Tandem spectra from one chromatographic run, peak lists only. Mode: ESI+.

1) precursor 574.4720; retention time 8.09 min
# Ion m/z	Rel. Int. %
558.421	40
558.331	30
557.455	31
546.464	36
545.495	22
536.380	44
536.351	44
534.942	24
415.061	31
403.179	61
361.791	19
344.932	43
343.932	21
313.262	19
277.212	31
276.274	94
270.122	22
267.001	27
265.257	22
262.252	57
233.224	19
221.116	31
221.079	100
199.067	31
149.137	30
117.033	25
95.092	62
93.067	90

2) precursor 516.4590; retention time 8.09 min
# Ion m/z	Rel. Int. %
499.490	10
498.462	66
478.171	9
476.364	10
467.053	15
455.468	12
429.088	9
415.035	15
397.155	9
342.012	10
318.266	42
290.239	9
277.275	10
276.285	13
276.266	100
264.278	11
262.257	30
262.235	11
259.239	18
247.234	17
235.147	12
220.216	12
205.099	9
176.074	14
163.101	17
151.145	11
133.103	12
95.087	9

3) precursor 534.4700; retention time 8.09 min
# Ion m/z	Rel. Int. %
522.328	7
518.495	6
517.487	16
516.474	29
516.448	7
473.376	19
406.798	22
368.314	10
368.196	9
296.106	12
294.270	13
277.281	7
277.259	12
276.268	100
272.259	7
269.197	9
264.271	6
262.249	83
259.249	27
258.252	16
245.225	6
245.214	7
198.091	18
188.148	11
185.090	11
147.120	9
142.060	7
81.073	6

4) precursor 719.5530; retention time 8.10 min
# Ion m/z	Rel. Int. %
702.271	13
700.480	13
681.490	14
680.459	19
679.456	12
678.602	12
678.469	71
677.475	100
659.528	34
659.497	19
525.350	12
498.370	17
437.296	20
430.093	16
385.115	11
383.255	15
382.272	14
381.264	45
377.311	14
372.059	13
323.152	14
315.082	20
313.067	31
293.074	11
265.119	17
237.077	23
207.029	22
98.102	13

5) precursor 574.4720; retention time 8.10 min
# Ion m/z	Rel. Int. %
574.476	100
537.396	25
535.385	15
535.334	15
516.127	16
496.454	14
458.966	15
415.013	26
400.982	41
377.316	16
361.186	22
355.076	25
319.172	16
281.055	42
265.247	15
264.250	15
263.237	14
261.227	56
245.239	28
223.098	24
199.078	15
196.114	15
187.157	19
155.105	15
153.123	15
147.070	15
133.103	29
123.115	18

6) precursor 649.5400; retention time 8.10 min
# Ion m/z	Rel. Int. %
647.555	18
634.601	16
617.505	68
608.488	14
599.511	21
549.305	14
525.438	15
448.390	17
415.055	14
378.333	17
377.328	17
369.294	16
355.289	31
355.065	14
339.328	13
339.285	18
338.275	15
337.274	100
312.266	18
294.217	18
262.136	16
245.230	26
221.081	13
187.149	13
151.150	14
148.121	13
133.099	23
121.105	19

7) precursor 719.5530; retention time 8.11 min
# Ion m/z	Rel. Int. %
719.544	100
689.405	1
681.538	1
681.476	1
680.438	1
678.619	1
678.467	2
677.484	3
675.536	1
660.544	1
659.537	1
658.467	1
547.370	1
466.329	1
431.116	1
382.258	1
381.255	3
375.187	2
366.296	1
355.073	1
344.019	1
325.081	1
313.093	1
311.096	1
283.060	1
231.210	3
207.039	1
177.165	1

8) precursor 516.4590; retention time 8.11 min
# Ion m/z	Rel. Int. %
499.485	24
498.480	84
498.461	100
482.321	67
460.284	12
433.162	13
395.294	18
330.273	20
318.275	55
313.268	13
282.053	28
281.053	24
276.266	23
276.229	21
264.268	28
264.234	13
263.249	18
259.167	14
252.238	29
247.256	13
247.241	37
235.026	15
194.149	12
164.109	14
150.134	12
149.132	17
147.130	12
97.098	18

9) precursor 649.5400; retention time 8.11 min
# Ion m/z	Rel. Int. %
649.542	49
631.524	23
618.531	22
618.425	18
617.521	31
617.488	52
589.502	23
426.173	24
375.313	24
355.284	48
352.299	24
351.291	42
338.276	19
337.271	100
337.250	25
336.262	18
275.146	23
265.257	35
264.270	25
263.241	40
225.044	20
220.187	24
197.192	17
195.172	17
125.093	23
109.102	50
105.072	18
95.078	22

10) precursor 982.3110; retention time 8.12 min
# Ion m/z	Rel. Int. %
980.768	3
445.121	2
432.101	2
431.089	6
430.104	6
430.081	11
429.089	23
415.047	4
372.106	2
371.096	7
358.059	2
357.068	10
356.072	24
355.070	100
343.013	6
342.023	15
341.039	2
341.014	31
299.069	2
283.047	2
282.048	8
281.049	37
268.000	4
266.999	23
223.060	9
207.033	6
147.068	2
73.048	7

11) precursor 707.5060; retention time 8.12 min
# Ion m/z	Rel. Int. %
707.502	100
692.683	1
669.472	1
664.461	2
663.436	4
608.386	4
607.385	7
583.382	1
552.337	2
551.331	3
496.265	3
474.385	3
454.346	2
378.312	2
377.335	4
377.320	12
342.222	1
333.146	2
332.144	14
314.133	2
297.251	1
294.228	2
293.223	2
279.214	2
252.188	3
175.115	1
142.081	2
69.072	1

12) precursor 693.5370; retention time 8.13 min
# Ion m/z	Rel. Int. %
691.540	34
658.507	30
657.499	15
652.450	24
651.450	29
637.494	17
635.513	27
634.511	38
633.513	100
633.479	29
565.790	23
529.876	15
437.308	18
437.282	57
432.340	19
422.369	28
384.366	16
381.258	35
377.320	21
322.240	16
318.134	35
276.274	14
196.125	20
191.065	24
155.111	14

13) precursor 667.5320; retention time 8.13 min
# Ion m/z	Rel. Int. %
667.528	100
652.620	14
649.517	19
618.500	5
617.507	7
617.479	5
581.486	6
355.069	8
327.199	5
310.188	5
309.185	16
300.289	4
295.166	6
281.051	11
277.158	29
266.999	4
259.149	4
250.173	4
250.160	4
249.163	14
249.131	5
241.163	4
239.140	4
221.131	4
193.102	5
145.066	14
131.089	5
117.071	4

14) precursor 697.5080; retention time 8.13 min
# Ion m/z	Rel. Int. %
695.428	2
682.636	2
681.526	3
639.490	10
638.482	55
637.480	100
433.368	2
333.192	2
293.219	3
221.059	2
135.087	3
91.055	4

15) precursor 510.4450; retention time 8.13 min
# Ion m/z	Rel. Int. %
497.076	12
495.389	19
491.376	12
483.475	12
482.428	11
479.383	12
478.360	100
467.357	20
440.315	9
401.280	12
379.303	12
376.326	12
375.231	10
344.063	8
339.290	13
330.283	10
315.784	11
302.169	7
288.167	21
284.174	13
277.267	8
276.271	39
272.134	12
259.253	12
227.184	21
191.087	17
175.067	12
89.061	22

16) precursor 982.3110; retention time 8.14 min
# Ion m/z	Rel. Int. %
980.786	2
659.528	2
445.119	2
431.093	3
430.097	7
429.089	28
415.040	3
372.102	4
371.102	7
358.070	3
357.065	19
356.072	36
355.070	100
343.024	4
343.006	3
342.027	9
342.006	5
341.019	45
324.978	3
299.042	3
283.047	5
282.050	5
281.051	40
266.998	16
224.055	2
223.066	8
207.030	4
73.049	3

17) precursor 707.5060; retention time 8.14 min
# Ion m/z	Rel. Int. %
707.503	100
691.517	1
670.452	1
666.495	1
664.475	2
664.449	1
663.458	4
611.437	1
608.393	2
607.391	4
607.363	3
583.381	1
582.373	1
552.326	1
551.332	3
474.384	1
411.331	1
407.301	1
379.214	1
378.327	1
377.322	4
367.230	1
357.718	1
332.170	1
332.143	3
314.139	2
293.217	1
290.072	1

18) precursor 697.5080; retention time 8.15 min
# Ion m/z	Rel. Int. %
697.499	11
658.418	2
653.994	3
639.501	5
639.468	10
638.489	42
637.479	100
566.426	2
419.274	2
322.132	4
321.146	2
301.217	2
245.080	3
221.192	3
125.133	4

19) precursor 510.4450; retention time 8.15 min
# Ion m/z	Rel. Int. %
492.058	19
486.401	17
482.390	11
479.363	40
478.383	20
478.357	100
477.381	25
477.356	62
472.394	15
439.215	13
428.123	11
421.343	12
368.388	21
367.246	12
366.247	14
327.198	15
283.173	35
277.275	13
275.196	12
275.146	15
257.143	15
254.190	13
191.084	18
175.082	23
174.051	11
171.083	11
133.091	16
107.081	11

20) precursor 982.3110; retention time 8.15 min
# Ion m/z	Rel. Int. %
446.095	2
445.117	3
431.082	5
430.093	14
429.084	32
415.047	3
372.098	4
371.097	13
357.065	10
356.079	15
356.062	16
355.068	100
343.019	10
342.035	3
342.015	18
341.018	46
285.016	2
283.062	2
282.051	14
281.049	30
268.993	6
268.003	4
267.000	29
223.064	8
207.034	10
193.969	3
147.064	4
73.044	3

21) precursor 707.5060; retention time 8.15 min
# Ion m/z	Rel. Int. %
707.500	100
692.669	1
692.635	1
692.490	1
691.519	1
665.473	1
664.458	1
663.449	2
608.393	1
607.391	1
585.391	1
582.353	1
551.336	2
545.367	1
378.321	2
377.320	3
332.129	1
293.229	1
289.065	1
107.085	1

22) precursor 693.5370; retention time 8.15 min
# Ion m/z	Rel. Int. %
693.529	100
691.562	1
691.538	3
678.609	3
658.510	2
657.504	4
644.537	2
637.473	3
615.469	1
577.339	1
432.333	3
422.377	1
417.373	2
382.257	2
381.258	5
378.282	1
318.129	2
316.145	1
300.284	1
298.137	1
283.242	1
279.088	1
262.241	1
229.131	1
207.030	1
191.066	1
183.112	2
158.078	2

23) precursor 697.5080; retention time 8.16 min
# Ion m/z	Rel. Int. %
639.482	14
638.482	54
637.478	100
636.494	2
377.313	2
366.303	2
359.265	2
251.175	2

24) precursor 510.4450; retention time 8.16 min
# Ion m/z	Rel. Int. %
481.377	5
480.367	16
479.372	14
479.350	13
478.362	100
477.354	25
473.013	6
457.328	5
454.105	5
451.343	16
439.290	9
424.282	6
403.981	9
393.265	5
385.258	13
384.250	12
276.270	4
275.141	5
245.077	5
231.118	9
174.056	7
171.119	12
150.061	10
146.056	6
134.053	5
133.082	5
124.044	5
122.111	4

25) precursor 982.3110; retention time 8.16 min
# Ion m/z	Rel. Int. %
653.525	2
445.116	3
431.091	4
430.093	11
429.090	23
415.028	3
371.100	10
357.066	9
356.069	38
355.070	100
343.018	4
342.018	14
341.016	37
299.068	4
285.014	2
283.064	3
282.052	10
281.053	32
266.997	20
223.063	6
221.090	4
207.024	3
147.065	4
73.047	5

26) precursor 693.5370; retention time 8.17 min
# Ion m/z	Rel. Int. %
693.528	100
691.536	3
691.442	2
657.505	3
655.442	1
654.482	2
643.523	2
637.491	8
615.190	2
598.471	2
569.380	3
437.300	2
429.371	2
427.357	2
417.374	1
381.259	7
377.314	2
361.189	2
355.276	2
318.132	5
317.169	2
308.274	2
301.095	3
274.108	3
201.064	1
178.058	1
137.098	2
121.100	1

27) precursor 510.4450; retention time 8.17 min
# Ion m/z	Rel. Int. %
510.438	6
494.496	4
479.366	34
478.361	100
477.352	11
476.856	4
465.239	7
461.363	4
440.312	5
439.312	5
429.320	6
425.283	8
417.306	5
407.275	15
403.979	5
395.347	6
384.255	5
374.219	4
373.237	4
356.788	9
326.243	6
288.157	4
273.092	4
241.101	4
177.110	6
145.098	7
133.087	5
89.065	4

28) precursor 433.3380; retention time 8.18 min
# Ion m/z	Rel. Int. %
416.357	3
415.354	7
394.304	2
393.302	3
388.369	2
363.130	2
328.956	3
244.924	2
205.123	3
177.089	3
168.073	12
167.070	100
155.072	2
151.077	5
140.088	3
140.077	2
139.077	37
137.059	3
121.061	4
97.103	3
95.088	3
83.084	2

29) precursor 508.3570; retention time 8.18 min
# Ion m/z	Rel. Int. %
492.387	3
490.372	6
480.370	2
479.367	7
478.363	30
477.493	3
477.361	100
476.355	12
439.300	3
438.298	13
428.311	2
425.299	3
424.283	4
385.253	2
384.254	3
383.245	5
382.229	2
288.162	3
283.186	2
274.140	8
248.137	2
230.113	4
89.056	3

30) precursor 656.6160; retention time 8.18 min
# Ion m/z	Rel. Int. %
656.608	8
640.613	9
639.608	51
638.608	100
621.591	8
620.604	12
620.577	7
602.588	5
398.372	3
376.261	4
375.260	4
375.244	7
317.210	2
301.290	3
300.293	9
300.282	4
283.295	3
283.278	7
282.277	31
265.255	9
264.273	9
264.258	5
252.272	3

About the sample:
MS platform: Xevo TQ MS
Sample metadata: run type: pooled QC
Study: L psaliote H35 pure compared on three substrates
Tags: Hyperparasite fungi
Accession: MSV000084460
